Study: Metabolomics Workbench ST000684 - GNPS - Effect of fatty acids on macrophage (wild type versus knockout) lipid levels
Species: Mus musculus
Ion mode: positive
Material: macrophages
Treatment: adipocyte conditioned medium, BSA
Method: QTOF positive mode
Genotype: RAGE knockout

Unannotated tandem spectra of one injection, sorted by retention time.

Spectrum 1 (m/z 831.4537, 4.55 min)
831.448   100
773.580   3
648.501   4
521.204   3
503.188   29
447.184   3
441.295   6
429.171   5
413.257   6
367.189   2

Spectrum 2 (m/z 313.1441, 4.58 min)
313.142   52
239.069   5
212.094   4
205.086   38
149.022   100
121.027   4
91.055   90

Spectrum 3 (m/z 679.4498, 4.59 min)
662.458   14
623.397   59
623.371   100
567.320   54
517.458   51
511.283   12
511.254   67
455.209   32
455.184   15
184.072   14

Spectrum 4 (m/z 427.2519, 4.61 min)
427.251   100
410.408   2
409.369   6
329.145   2
263.056   3
261.075   2
247.063   9
194.996   3
179.001   17
164.985   10

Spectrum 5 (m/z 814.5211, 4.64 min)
814.527   100
797.529   14
796.514   3
673.512   5
389.301   10
388.292   14
387.288   12
313.263   7
312.261   15
311.259   12

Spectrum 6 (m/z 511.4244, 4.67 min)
511.425   100
494.457   25
494.407   5
494.245   19
493.453   5
476.232   8
293.188   8
189.122   4
69.046   27
59.063   9

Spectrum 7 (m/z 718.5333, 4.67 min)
701.562   6
701.480   9
660.522   10
616.186   9
603.535   100
577.512   14
577.479   5
538.508   9
311.257   6
184.073   27

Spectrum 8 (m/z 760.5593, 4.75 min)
760.569   100
742.563   5
742.531   5
702.502   100
601.519   6
517.477   10
184.072   25

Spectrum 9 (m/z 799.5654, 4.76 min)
799.559   100
781.556   23
740.514   3
658.526   2
392.288   19
391.284   17
279.158   3
184.073   6
167.032   2
149.023   4

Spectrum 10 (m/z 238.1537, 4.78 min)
238.154   100
221.164   18
221.149   13
196.925   5
196.136   31
193.161   7
179.152   7
179.085   9
164.069   4
84.084   19

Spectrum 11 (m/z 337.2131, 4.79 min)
337.215   49
59.062   100

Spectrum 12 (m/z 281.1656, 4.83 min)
281.164   22
207.092   18
206.088   7
205.088   5
151.028   100
150.026   82
149.022   65
123.032   3
122.032   4
121.030   5

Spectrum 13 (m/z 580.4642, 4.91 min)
545.500   7
302.145   100
301.142   100
59.063   20

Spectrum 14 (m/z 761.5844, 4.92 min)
743.589   32
743.534   19
743.473   19
703.509   82
620.533   20
620.499   46
620.468   27
602.530   38
602.508   23
184.073   100

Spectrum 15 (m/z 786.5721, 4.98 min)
786.567   100
769.502   5
768.573   7
728.522   17
645.562   3
645.490   2
601.511   1
597.485   36
311.258   3
184.072   9

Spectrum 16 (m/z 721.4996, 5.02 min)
721.504   100
703.498   6
663.522   6
549.489   5
536.476   35
535.475   8
392.289   5
313.272   42
311.257   39
184.072   14

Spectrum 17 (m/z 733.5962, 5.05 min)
675.545   100
548.477   6
184.073   26

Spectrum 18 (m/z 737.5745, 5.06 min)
737.563   45
679.512   100
678.507   7
184.073   22

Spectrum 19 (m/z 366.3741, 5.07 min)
366.373   88
284.294   33
88.113   100

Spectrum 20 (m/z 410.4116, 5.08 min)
393.377   46
393.291   100
392.385   22
281.176   19
151.028   56
150.028   52
149.023   50
132.137   38
114.137   15
59.062   33

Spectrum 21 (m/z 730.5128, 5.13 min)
713.531   14
712.506   41
712.480   19
589.481   8
340.291   100
339.288   85
312.262   73
311.257   93
185.077   12
184.072   63

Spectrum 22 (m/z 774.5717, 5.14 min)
774.570   85
756.537   4
716.520   100
184.072   22

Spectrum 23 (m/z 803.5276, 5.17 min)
803.534   100
785.598   5
785.508   11
716.514   2
413.266   30
385.274   34
377.299   3
339.289   59
311.235   2
184.072   11

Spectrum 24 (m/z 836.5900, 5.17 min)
836.592   36
778.539   100
184.073   12

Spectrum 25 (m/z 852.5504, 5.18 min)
852.556   100
835.532   10
834.601   4
575.502   70
184.072   13

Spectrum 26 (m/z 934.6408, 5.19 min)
934.641   100
805.489   8
749.421   25
731.417   10
693.362   11
675.352   6
637.296   9
581.234   6
527.299   11
471.237   6

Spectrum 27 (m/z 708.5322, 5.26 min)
708.536   100
705.521   1
523.471   12
187.081   2
186.078   6
185.076   5
184.073   12

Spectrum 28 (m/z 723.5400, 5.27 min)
723.532   100
704.534   1
664.470   15
596.387   1
540.473   11
538.484   1
521.454   2
476.316   5
450.299   5
360.260   1

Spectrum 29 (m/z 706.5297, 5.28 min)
706.528   100
704.273   2
186.077   8
185.076   17
184.073   36
125.000   1

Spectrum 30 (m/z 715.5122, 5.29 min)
715.514   17
705.520   18
704.523   100
667.431   12
543.437   11
184.073   23

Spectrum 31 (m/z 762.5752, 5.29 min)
762.576   20
704.522   100
184.073   17

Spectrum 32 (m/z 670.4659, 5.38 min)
670.466   50
654.449   4
653.436   100
533.383   14
529.456   4
519.374   4
515.373   8
413.324   8
267.262   5
119.084   20

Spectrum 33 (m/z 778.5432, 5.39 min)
778.542   100
761.533   29
743.517   9
589.516   4
353.304   6
339.290   67
325.274   65
311.257   5
184.073   16

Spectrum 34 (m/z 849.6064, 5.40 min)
849.607   100
831.527   3
752.521   3
731.554   14
731.529   13
730.535   3
730.502   3
650.523   6
477.314   3
184.071   17

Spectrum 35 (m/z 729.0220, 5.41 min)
729.024   100
726.501   5
705.519   5
704.516   6
699.490   5
668.430   4
547.479   4
476.318   14
185.079   8
184.072   68

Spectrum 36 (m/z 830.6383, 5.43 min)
730.535   100
184.073   27

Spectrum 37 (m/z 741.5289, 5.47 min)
741.533   52
731.539   22
730.540   100
693.446   18
682.473   6
569.454   13
547.472   5
314.279   4
313.274   4
184.072   24

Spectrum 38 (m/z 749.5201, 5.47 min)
749.522   100
577.503   6
564.504   29
550.491   6
476.313   13
389.262   3
388.262   4
362.267   3
339.288   3
184.072   4

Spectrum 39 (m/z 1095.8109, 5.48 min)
732.554   4
731.548   35
731.520   17
730.543   100
450.283   6
185.082   6
184.073   16

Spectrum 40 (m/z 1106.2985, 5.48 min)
1106.300   26
753.531   16
752.522   100
731.546   23
730.537   72
730.484   7
693.448   7
692.529   9
569.464   7
184.072   11

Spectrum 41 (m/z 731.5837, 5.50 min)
729.208   9
185.075   43
184.072   100
125.000   7

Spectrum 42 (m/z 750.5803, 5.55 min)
732.512   12
692.522   100
609.490   17
565.512   92
564.511   21
340.293   48
339.290   51
314.276   41
313.277   51
184.073   31

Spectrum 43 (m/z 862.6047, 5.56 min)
862.606   29
804.555   100
602.520   8
184.073   11

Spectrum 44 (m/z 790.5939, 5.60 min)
790.594   100
782.563   3
781.555   2
773.538   8
732.547   5
621.492   3
605.545   5
601.517   74
184.072   16

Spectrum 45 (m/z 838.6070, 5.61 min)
838.603   26
780.554   100
653.541   7
184.073   12

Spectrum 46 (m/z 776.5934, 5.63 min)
776.589   22
718.537   100
340.293   12
339.290   11
184.073   15

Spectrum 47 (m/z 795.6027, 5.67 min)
778.554   63
777.560   6
760.551   12
610.527   8
606.543   5
342.299   33
341.296   79
340.292   100
339.289   58
184.073   12

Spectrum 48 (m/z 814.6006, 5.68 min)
814.598   100
756.557   90
184.073   23

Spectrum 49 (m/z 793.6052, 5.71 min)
776.553   38
758.545   10
604.541   5
340.294   100
339.289   95
184.073   7

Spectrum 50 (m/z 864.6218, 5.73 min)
806.573   100
184.074   33

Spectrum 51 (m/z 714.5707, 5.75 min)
704.580   20
703.575   78
667.491   5
666.485   30
573.490   100
543.495   3
542.493   16
184.073   35

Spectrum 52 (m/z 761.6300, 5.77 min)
761.625   13
703.576   100
576.505   4
184.073   25

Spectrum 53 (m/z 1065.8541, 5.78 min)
1065.841   20
726.560   12
725.558   60
704.575   19
703.572   100
666.486   13
542.488   3
184.072   13

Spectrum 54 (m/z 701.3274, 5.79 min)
699.320   10
683.560   29
560.489   40
560.464   44
539.514   14
362.228   26
339.301   9
314.280   7
313.280   7
184.071   100

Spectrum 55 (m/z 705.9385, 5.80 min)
704.284   8
687.570   3
186.077   12
185.075   27
184.073   100
125.000   9
86.098   4

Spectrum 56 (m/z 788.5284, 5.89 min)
788.531   100
647.502   72
603.534   69
361.272   3

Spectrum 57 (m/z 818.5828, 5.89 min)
801.562   39
765.547   7
735.554   9
733.550   8
732.546   6
367.318   10
365.305   100
339.290   98
337.269   7
184.072   74

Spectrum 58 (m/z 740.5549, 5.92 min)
740.551   100
732.554   52
599.497   23
598.484   3
597.480   2
551.513   2
184.073   22

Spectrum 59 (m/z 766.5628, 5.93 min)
766.573   100
749.532   6
625.511   2
577.519   73
184.073   19

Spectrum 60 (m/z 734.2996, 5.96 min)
732.210   9
186.077   30
185.076   56
184.073   100
125.000   6

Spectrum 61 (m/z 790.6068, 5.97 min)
790.606   18
732.555   100
369.353   5
184.073   15

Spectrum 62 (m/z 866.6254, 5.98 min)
866.627   100
808.575   12
807.576   1
766.602   1
184.072   13

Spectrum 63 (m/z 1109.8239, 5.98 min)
1109.819   49
756.536   9
755.537   71
754.535   100
734.559   7
733.557   48
732.554   87
696.468   7
695.462   9
184.073   11

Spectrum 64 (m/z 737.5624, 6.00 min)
552.508   100
551.501   9
549.490   4
187.079   10
186.077   24
185.077   27
184.073   94

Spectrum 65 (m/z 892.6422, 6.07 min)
892.638   100
875.563   6
834.601   5
615.532   40
341.299   2
184.072   11

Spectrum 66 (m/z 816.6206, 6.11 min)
758.570   100
627.534   11
184.073   20

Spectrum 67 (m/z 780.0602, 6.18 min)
759.567   15
758.565   18
722.560   35
721.559   17
721.475   100
639.528   34
597.485   73
591.535   95
575.504   17
184.073   52

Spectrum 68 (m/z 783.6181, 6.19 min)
781.072   7
185.076   33
184.073   100
125.000   5

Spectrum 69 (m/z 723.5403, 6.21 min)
705.502   11
582.497   65
483.270   11
365.266   51
364.262   61
362.273   14
361.273   7
360.263   100
359.259   82
184.073   10

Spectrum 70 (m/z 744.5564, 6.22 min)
744.559   100
701.451   5
603.533   2
575.503   45
184.073   12
170.058   2

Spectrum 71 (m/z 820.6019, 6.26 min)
820.603   100
803.584   4
785.572   1
385.276   1
367.320   10
365.307   1
341.307   1
339.289   8
185.076   1
184.073   14

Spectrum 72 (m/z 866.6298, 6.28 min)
866.628   100
808.583   48
681.571   2
184.073   15

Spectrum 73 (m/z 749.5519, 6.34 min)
749.543   100
608.513   15
391.281   8
390.278   9
388.261   5
362.277   7
361.275   6
360.262   11
359.259   11
184.073   7

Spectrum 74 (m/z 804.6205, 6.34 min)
746.569   100
619.562   3
184.073   14

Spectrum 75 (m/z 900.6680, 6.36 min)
900.673   26
842.626   100
785.590   3
772.596   4
640.570   5
184.073   8

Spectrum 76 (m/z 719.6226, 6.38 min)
717.282   7
578.509   4
185.075   43
184.072   100
125.000   7

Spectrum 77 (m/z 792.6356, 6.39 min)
790.061   6
734.570   44
652.544   8
651.535   100
607.558   8
184.073   71
125.000   4

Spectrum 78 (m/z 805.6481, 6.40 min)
792.624   8
762.436   9
747.610   11
747.570   76
718.578   63
704.534   11
664.534   33
651.527   14
650.527   22
184.073   100

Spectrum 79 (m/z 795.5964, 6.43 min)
795.597   100
737.579   4
736.570   1
654.543   28
653.544   5
652.538   4
186.078   1
185.076   3
184.073   13

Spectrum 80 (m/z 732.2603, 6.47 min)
714.595   6
185.076   21
184.073   100

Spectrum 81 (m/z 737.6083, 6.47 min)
735.226   5
187.081   6
186.078   41
185.076   52
184.073   100

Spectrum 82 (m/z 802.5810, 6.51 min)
802.571   100
744.588   28
661.569   13
661.545   3
660.557   3
617.551   20
605.555   4
603.541   14
388.287   2
184.074   5

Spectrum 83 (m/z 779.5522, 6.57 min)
779.550   100
639.532   8
638.522   60
637.519   4
594.552   3
577.522   3
504.344   5
478.331   6

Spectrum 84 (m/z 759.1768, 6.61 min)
757.120   4
618.555   3
186.076   4
185.077   16
184.072   100

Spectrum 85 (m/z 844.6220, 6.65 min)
786.599   100
184.073   16

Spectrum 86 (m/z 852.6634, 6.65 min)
794.604   100
711.589   5
667.565   4
653.546   14
184.073   9

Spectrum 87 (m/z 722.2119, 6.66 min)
679.479   60
581.535   92
581.513   48
581.491   19
580.533   64
579.525   100
551.498   17
359.256   32
184.074   25
164.006   13

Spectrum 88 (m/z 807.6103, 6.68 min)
807.609   100
749.588   10
749.506   2
706.517   2
666.554   7
625.520   2
583.509   2
466.271   15
185.075   2
184.073   16

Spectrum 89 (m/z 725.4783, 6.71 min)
707.521   9
584.513   58
485.285   11
484.282   7
365.266   50
364.262   62
362.278   100
361.275   82
266.285   5
203.179   5

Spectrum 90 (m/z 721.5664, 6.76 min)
580.529   100
579.525   21
578.523   27
185.077   7
184.073   35

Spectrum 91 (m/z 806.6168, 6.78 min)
748.586   100
719.546   5
665.550   46
651.537   12
578.519   5
184.073   26

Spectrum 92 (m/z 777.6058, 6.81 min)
636.544   97
417.297   40
416.293   40
391.282   39
390.278   48
388.294   100
387.291   77
362.279   51
361.274   51
184.074   23

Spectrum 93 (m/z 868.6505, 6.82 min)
811.621   4
810.604   100
809.571   3
685.573   6
683.588   26
682.581   4
184.073   14

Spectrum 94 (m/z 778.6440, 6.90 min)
720.590   100
637.556   81
593.552   3
415.313   9
414.309   10
413.305   5
388.294   3
365.265   4
364.260   4
184.073   16

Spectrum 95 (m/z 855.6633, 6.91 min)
855.655   95
797.625   99
796.623   7
768.555   96
714.615   7
656.575   8
628.539   4
627.536   100
341.305   6
184.073   10

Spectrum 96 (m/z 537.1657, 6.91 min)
537.169   100
520.154   11
519.481   8
504.103   17
416.039   25
327.969   9
282.052   41
281.272   12
281.049   31
147.064   8

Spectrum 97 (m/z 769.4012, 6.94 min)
628.536   100
627.534   30
342.308   13
341.304   14

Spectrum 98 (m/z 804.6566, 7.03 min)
746.606   100
663.573   18
619.565   19
605.549   10
184.072   13

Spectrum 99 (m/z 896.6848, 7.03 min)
896.676   64
838.631   100
184.072   11

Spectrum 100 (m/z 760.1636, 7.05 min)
758.207   3
742.628   8
619.557   4
185.076   22
184.073   100
